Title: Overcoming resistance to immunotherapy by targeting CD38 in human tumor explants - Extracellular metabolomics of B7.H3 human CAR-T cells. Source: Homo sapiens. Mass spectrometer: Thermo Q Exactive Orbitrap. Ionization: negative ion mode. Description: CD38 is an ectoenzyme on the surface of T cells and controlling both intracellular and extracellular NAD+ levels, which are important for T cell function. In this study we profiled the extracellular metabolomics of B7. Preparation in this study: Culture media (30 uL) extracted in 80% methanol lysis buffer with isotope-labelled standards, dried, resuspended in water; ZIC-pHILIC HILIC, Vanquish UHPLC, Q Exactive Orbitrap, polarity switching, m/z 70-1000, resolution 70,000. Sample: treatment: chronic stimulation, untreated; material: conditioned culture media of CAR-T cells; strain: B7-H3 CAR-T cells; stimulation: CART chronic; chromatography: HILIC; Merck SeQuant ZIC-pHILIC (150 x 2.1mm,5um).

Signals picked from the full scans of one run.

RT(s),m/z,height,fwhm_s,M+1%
535,199.019,2.1e6,19,-
535,123.061,2.1e6,10,-
535,72.943,1.7e6,11,-
535,142.051,1.6e6,30,-
535,801.833,1.5e6,9,101
535,403.081,1.5e6,25,-
535,263.096,1.5e6,9,-
535,391.087,1.4e6,14,-
535,237.124,1.3e6,23,-
535,111.008,1.2e6,10,-
535,183.006,1.1e6,11,-
535,125.001,1.0e6,14,-
535,237.061,9.8e5,14,-
535,241.029,9.4e5,15,-
535,217.115,7.0e5,13,-
535,102.019,6.7e5,22,-
535,371.083,6.3e5,13,-
535,88.988,5.5e5,6,-
535,306.100,5.5e5,9,-
535,263.041,4.0e5,11,-
536,217.021,2.7e6,16,-
536,151.026,1.7e6,17,-
536,176.056,1.5e6,10,-
536,128.031,1.4e6,7,-
536,194.049,1.2e6,11,-
536,168.024,1.2e6,9,-
536,293.051,1.1e6,45,-
536,316.026,1.0e6,13,-
536,146.045,9.5e5,16,-
536,179.019,8.9e5,11,-
536,229.082,7.9e5,15,-
536,137.035,7.7e5,17,-
536,291.083,5.9e5,47,-
536,97.973,4.9e5,11,-
536,91.740,4.4e5,25,-
537,165.031,2.7e6,11,-
537,369.109,2.1e6,14,-
537,82.954,2.0e6,15,-
537,439.148,2.0e6,10,-
537,305.051,1.5e6,30,-
537,208.985,1.2e6,10,-
537,158.046,9.8e5,17,-
537,155.035,8.7e5,23,-
537,351.121,7.9e5,8,-
537,213.017,7.7e5,16,-
537,139.051,6.7e5,17,-
537,802.837,6.1e5,9,-
537,134.865,3.5e5,7,-
538,318.010,7.6e5,8,-
538,165.019,5.1e5,8,-
538,126.998,3.9e5,21,-
540,383.100,1.8e6,11,-
540,387.059,1.2e6,8,-
540,84.951,1.0e6,8,-
540,160.061,8.6e5,18,-
540,169.061,4.4e5,26,-
540,152.035,4.0e5,14,-
541,269.013,2.6e6,13,-
541,364.056,1.9e6,8,-
541,84.009,1.4e6,27,-
541,159.030,1.3e6,29,-
541,368.087,1.3e6,8,-
541,336.062,1.2e6,8,-
541,268.017,1.0e6,11,-
541,155.011,9.3e5,29,-
541,337.105,8.2e5,7,-
541,233.066,8.1e5,11,-
542,307.113,2.7e6,16,-
542,345.103,2.0e6,10,-
542,309.063,2.0e6,7,-
542,197.807,1.9e6,13,-
542,331.088,1.7e6,7,-
542,449.077,1.2e6,14,-
542,199.804,7.5e5,14,-
542,263.057,7.4e5,6,-
542,224.995,6.9e5,8,-
542,140.035,4.5e5,39,-
542,180.066,4.3e5,31,-
543,227.114,2.6e6,10,-
543,222.998,2.0e6,8,-
543,195.810,2.0e6,7,-
543,532.155,1.7e6,13,-
543,165.049,1.7e6,10,-
543,112.051,1.5e6,21,-
543,122.061,8.4e5,15,-
543,373.044,7.8e5,7,-
543,371.099,4.8e5,9,-
543,302.051,4.7e5,11,-
544,268.103,2.1e6,8,-
544,527.122,2.1e6,8,33
544,164.071,1.8e6,21,-
544,116.071,1.6e6,70,-
544,526.126,1.2e6,8,-
544,92.047,1.1e6,9,-
544,165.051,9.9e5,9,-
544,165.054,6.5e5,11,-
544,166.050,4.4e5,21,-
545,135.045,9.2e5,29,-
545,172.061,8.2e5,21,-
545,148.043,5.6e5,16,-
545,88.274,3.5e5,9,-
545,121.050,3.1e5,21,-
545,88.012,3.1e5,15,-
546,83.014,2.7e6,7,-
546,493.099,1.4e6,14,-
546,249.024,1.3e6,16,-
546,181.071,1.2e6,17,-
546,425.063,1.0e6,17,-
546,343.041,8.9e5,18,-
546,187.022,8.1e5,6,-
546,202.072,5.1e5,8,-
546,282.065,4.9e5,11,-
546,457.063,4.4e5,11,-
546,107.035,4.3e5,9,-
546,216.050,3.6e5,14,-
546,291.071,3.0e5,7,-
548,331.047,2.8e6,15,-
548,235.045,2.1e6,30,-
548,73.029,1.7e6,19,-
548,540.141,1.4e6,18,-
548,72.993,1.0e6,15,-
548,264.072,9.9e5,11,-
548,141.018,9.2e5,30,-
548,225.061,9.1e5,11,-
548,148.991,8.2e5,14,-
548,171.041,6.2e5,7,-
548,341.108,5.8e5,11,-
548,116.972,5.7e5,9,-
548,276.072,4.6e5,11,-
548,313.033,3.8e5,10,-
548,138.056,3.7e5,24,-
548,239.076,3.5e5,9,-
548,456.066,3.5e5,7,-
548,346.991,3.3e5,18,-
549,293.010,1.9e6,13,-
549,335.061,1.4e6,11,-
549,141.019,8.9e5,25,-
549,330.051,8.5e5,13,-
549,153.016,8.0e5,11,-
549,435.077,7.7e5,19,-
549,110.024,7.7e5,26,-
549,385.115,6.3e5,19,-
549,255.071,5.1e5,11,-
549,233.043,4.3e5,8,-
549,131.090,4.2e5,9,-
549,263.040,3.3e5,18,-
549,187.041,3.3e5,17,-
549,237.061,3.3e5,8,-
549,81.034,2.9e5,13,-
550,151.984,1.0e6,15,-
550,317.024,1.0e6,11,-
550,221.012,5.7e5,13,-
550,194.045,5.4e5,17,-
550,483.091,4.9e5,5,-
550,262.056,4.8e5,9,-
550,427.060,4.6e5,7,-
550,151.051,4.1e5,11,-
550,416.178,3.8e5,10,-
550,324.065,3.7e5,10,-
550,365.135,3.2e5,16,-
550,377.072,3.0e5,17,-
550,150.056,2.8e5,32,-
551,265.056,1.8e6,14,-
551,176.071,1.2e6,26,-
551,277.032,9.1e5,8,-
551,177.040,6.4e5,13,-
551,381.084,5.7e5,13,-
551,193.035,5.6e5,7,-
551,137.024,4.9e5,18,-
551,167.035,4.3e5,19,-
551,136.040,4.3e5,21,-
551,397.079,4.3e5,13,-
551,455.084,3.9e5,6,-
551,176.038,3.8e5,9,-
551,463.092,3.6e5,8,-
551,103.040,3.3e5,16,-
551,303.035,2.9e5,11,-
551,334.125,2.8e5,8,-
552,97.029,1.6e6,16,-
552,546.171,1.5e6,9,-
552,205.052,1.4e6,30,-
552,115.040,1.3e6,16,-
552,321.079,1.3e6,15,-
552,155.994,1.2e6,8,-
552,282.033,7.3e5,11,-
552,215.055,6.7e5,7,-
552,127.040,6.4e5,14,-
552,208.934,5.4e5,14,-
552,145.050,5.1e5,18,-
552,123.008,4.7e5,48,-
552,86.033,3.7e5,13,-
552,121.040,3.2e5,15,-
552,511.110,3.2e5,14,-
552,185.045,2.5e5,9,-
553,445.082,1.1e6,9,-
553,239.064,9.3e5,11,-
553,395.099,8.4e5,9,-
553,227.064,8.1e5,6,-
553,205.017,8.0e5,11,-
553,281.027,6.2e5,10,-
553,126.027,5.0e5,23,-
553,139.040,3.8e5,15,-
553,391.068,3.5e5,10,-
553,135.056,3.4e5,52,-
553,234.061,3.3e5,15,-
553,278.981,3.0e5,8,-
553,351.057,2.6e5,8,-
554,554.158,2.2e6,8,-
554,245.030,1.6e6,23,20
554,91.040,1.6e6,81,-
554,227.103,9.6e5,13,-
554,535.155,9.2e5,9,-
554,96.977,8.7e5,92,-
554,300.120,8.6e5,14,-
554,361.007,8.5e5,13,-
554,395.083,5.4e5,11,-
554,348.074,5.2e5,22,-
554,453.105,5.1e5,11,-
554,335.094,4.1e5,11,-
554,553.160,3.7e5,7,-
554,423.094,3.1e5,5,-
554,411.095,3.0e5,8,-
554,115.021,2.6e5,15,-
556,495.163,1.4e6,7,21
556,350.077,1.1e6,13,-
556,322.083,7.9e5,9,-
556,175.061,6.6e5,10,-
556,394.116,6.2e5,7,-
556,367.081,6.1e5,11,-
556,433.079,4.9e5,11,-
556,173.045,3.4e5,21,-
556,145.047,3.2e5,9,-
556,109.029,3.1e5,23,-
556,403.102,2.9e5,6,-
556,539.122,2.6e5,8,-
557,333.110,2.6e6,8,10
557,323.078,2.6e6,9,17
557,320.067,1.4e6,9,-
557,471.078,4.6e5,11,-
557,315.100,4.4e5,6,-
557,103.999,4.0e5,75,-
557,394.079,3.8e5,13,-
557,497.136,3.7e5,8,-
557,262.064,2.9e5,13,-
557,309.109,2.8e5,10,-
557,406.079,2.8e5,7,-
557,181.050,2.8e5,10,-
557,494.167,2.7e5,6,-
558,382.103,2.5e6,8,-
558,109.040,2.0e6,11,-
558,247.093,1.4e6,10,-
558,101.072,1.3e6,9,-
558,329.087,1.3e6,9,-
558,218.067,8.0e5,10,-
558,349.077,7.8e5,13,-
558,181.038,7.5e5,11,-
558,319.027,6.8e5,7,-
558,332.114,6.1e5,8,-
558,275.088,5.5e5,8,-
558,212.056,5.0e5,8,-
558,435.142,4.8e5,8,-
558,361.058,4.5e5,13,-
558,187.072,4.5e5,10,-
558,168.066,4.2e5,26,-
558,217.083,4.1e5,9,-
558,649.215,3.8e5,7,-
558,307.047,3.8e5,16,-
558,245.077,3.6e5,9,-
558,164.056,3.4e5,17,-
558,115.076,3.2e5,15,-
558,183.035,3.1e5,7,-
558,362.089,3.1e5,7,-
558,481.100,2.9e5,7,-
558,130.039,2.8e5,10,-
558,168.015,2.6e5,8,-
558,726.841,2.6e5,9,-
558,335.078,2.6e5,7,-
559,230.066,2.1e6,9,13
559,291.130,2.0e6,7,17
559,481.163,1.6e6,10,24
559,98.024,7.8e5,92,-
559,449.122,7.1e5,8,-
559,183.017,7.0e5,10,-
559,378.085,6.6e5,10,-
559,333.063,5.7e5,9,-
559,481.147,5.0e5,7,-
559,507.127,3.7e5,6,-
559,277.037,3.7e5,10,-
559,307.077,3.4e5,10,-
559,289.067,3.4e5,11,-
559,137.072,2.6e5,15,-
559,115.059,2.6e5,8,-
559,365.089,2.6e5,9,-
560,113.035,1.8e6,7,-
560,125.035,1.3e6,10,-
560,165.019,9.3e5,15,-
560,188.104,7.8e5,9,-
560,121.029,7.2e5,75,-
560,259.056,6.2e5,16,-
560,459.169,6.0e5,11,-
560,395.063,4.7e5,11,-
560,458.125,4.0e5,5,-
560,203.067,3.6e5,11,-
560,283.264,3.0e5,44,-
560,128.048,2.6e5,10,-
560,373.068,2.5e5,8,-
561,82.030,2.4e6,16,-
561,292.058,1.2e6,6,-
561,99.045,1.1e6,36,-
561,299.024,8.6e5,7,-
561,267.047,8.5e5,10,-
561,311.109,8.3e5,11,-
561,126.056,6.2e5,47,-
561,145.110,5.9e5,9,-
561,294.993,5.5e5,9,-
561,372.970,5.3e5,7,-
561,189.040,4.9e5,13,-
561,454.137,4.8e5,6,-
561,145.041,4.2e5,6,-
561,145.106,4.2e5,7,-
561,229.044,4.1e5,11,-
561,87.045,4.0e5,26,-
561,162.056,3.4e5,15,-
561,126.019,3.4e5,30,-
561,329.078,3.3e5,6,-
561,460.109,3.1e5,6,-
561,359.071,2.8e5,11,-
562,133.014,1.9e6,15,-
562,100.040,1.3e6,24,-
562,319.078,1.3e6,8,-
562,337.088,8.1e5,8,-
562,257.077,4.8e5,9,-
562,154.051,3.8e5,45,-
562,434.138,3.0e5,6,-
562,153.067,2.8e5,23,-
562,377.001,2.5e5,7,-
564,348.062,8.1e5,13,-
564,329.031,5.8e5,9,-
564,176.056,5.7e5,24,-
564,467.148,4.3e5,5,-
564,315.071,3.5e5,9,-
564,164.035,3.5e5,11,-
564,727.342,2.5e5,13,-
565,299.097,2.4e6,8,11
565,130.998,7.5e5,20,-
565,371.083,6.4e5,18,-
565,231.062,3.9e5,14,-
565,318.051,3.4e5,8,-
565,174.997,3.2e5,9,-
565,271.003,3.2e5,7,-
565,165.066,3.0e5,17,-
566,95.025,1.1e6,9,-
566,255.232,9.9e5,512,-
566,343.076,9.5e5,9,-
566,346.046,9.1e5,10,-
566,335.042,7.1e5,13,-
566,108.045,6.7e5,28,-
566,305.062,6.3e5,7,-
566,365.036,5.4e5,13,-
566,278.042,3.4e5,11,-
566,450.105,3.0e5,10,-
567,374.041,2.6e6,10,-
567,285.081,1.3e6,9,-
567,300.039,1.2e6,8,-
567,319.047,1.0e6,13,-
567,132.043,7.2e5,10,-
567,374.053,7.0e5,11,-
567,323.072,6.1e5,7,-
567,222.043,5.9e5,11,-
567,437.019,5.6e5,9,-
567,357.027,5.6e5,10,-
567,322.021,5.4e5,10,-
567,254.015,3.6e5,21,-
567,325.041,3.5e5,17,-
567,442.119,3.3e5,9,-
567,255.113,2.9e5,9,-
567,321.013,2.6e5,7,-
568,316.035,2.7e6,11,-
568,339.056,2.1e6,13,11
568,201.021,2.0e6,9,-
568,329.060,1.6e6,10,12
568,111.020,6.0e5,13,-
568,391.051,5.0e5,11,-
568,200.024,4.3e5,10,-
568,267.091,4.1e5,10,-
568,345.026,3.8e5,13,-
568,334.046,3.4e5,8,-
569,189.004,2.2e6,5,-
569,203.020,1.7e6,6,-
569,208.985,1.6e6,13,-
569,232.983,1.2e6,5,-
569,452.095,1.2e6,15,-
569,100.985,1.1e6,80,-
569,211.001,9.6e5,5,-
569,278.002,8.3e5,11,-
569,197.006,7.2e5,9,-
569,341.072,7.0e5,9,-
569,132.867,6.8e5,5,-
569,210.982,5.8e5,16,-
569,178.072,5.4e5,5,-
